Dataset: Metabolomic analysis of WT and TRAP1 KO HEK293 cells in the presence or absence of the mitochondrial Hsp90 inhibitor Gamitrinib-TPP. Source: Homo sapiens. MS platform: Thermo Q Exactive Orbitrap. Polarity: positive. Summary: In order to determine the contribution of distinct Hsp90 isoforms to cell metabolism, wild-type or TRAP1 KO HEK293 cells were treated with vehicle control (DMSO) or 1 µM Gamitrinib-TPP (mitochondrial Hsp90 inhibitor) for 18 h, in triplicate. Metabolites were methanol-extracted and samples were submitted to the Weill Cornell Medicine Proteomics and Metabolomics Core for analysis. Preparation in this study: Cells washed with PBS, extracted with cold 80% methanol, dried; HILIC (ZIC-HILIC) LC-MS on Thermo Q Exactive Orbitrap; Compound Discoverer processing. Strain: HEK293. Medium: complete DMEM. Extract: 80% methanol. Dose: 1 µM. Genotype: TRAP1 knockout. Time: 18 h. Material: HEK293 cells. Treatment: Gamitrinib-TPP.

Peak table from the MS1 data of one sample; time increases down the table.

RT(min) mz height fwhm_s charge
6.93 117.102 2.0e4 302 -
6.95 144.102 2.1e5 18 -
6.95 352.062 4.8e4 17 1
6.97 189.123 3.0e4 18 -
6.97 266.016 2.9e4 18 -
6.97 160.108 1.6e4 21 -
6.99 295.028 8.4e4 18 -
6.99 166.075 5.5e4 18 -
6.99 481.093 2.4e4 13 -
6.99 531.996 2.3e4 16 -
6.99 326.028 2.3e4 11 -
6.99 153.138 2.0e4 22 -
6.99 331.988 1.8e4 8 -
6.99 183.113 1.6e4 5 -
6.99 134.118 1.5e4 70 -
6.99 171.101 1.4e4 42 -
7.01 311.085 7.1e4 17 1
7.01 103.054 6.7e4 8 -
7.01 152.071 5.1e4 9 -
7.01 316.014 4.5e4 18 -
7.01 260.160 2.1e4 17 -
7.01 311.001 2.0e4 14 -
7.01 235.080 1.8e4 9 -
7.01 245.060 1.7e4 8 -
7.04 226.024 2.1e5 16 1
7.04 131.049 1.8e5 13 -
7.04 289.103 9.4e4 16 1
7.04 172.116 5.6e4 123 -
7.04 174.160 4.3e4 25 -
7.04 482.088 3.7e4 11 -
7.04 270.059 3.7e4 18 -
7.04 487.989 3.5e4 15 -
7.04 107.049 3.3e4 13 -
7.04 540.195 3.2e4 10 -
7.04 148.075 3.1e4 15 -
7.04 455.069 3.0e4 10 -
7.04 91.054 2.7e4 14 -
7.04 248.077 2.5e4 13 -
7.04 157.097 2.4e4 14 -
7.04 283.983 2.2e4 10 -
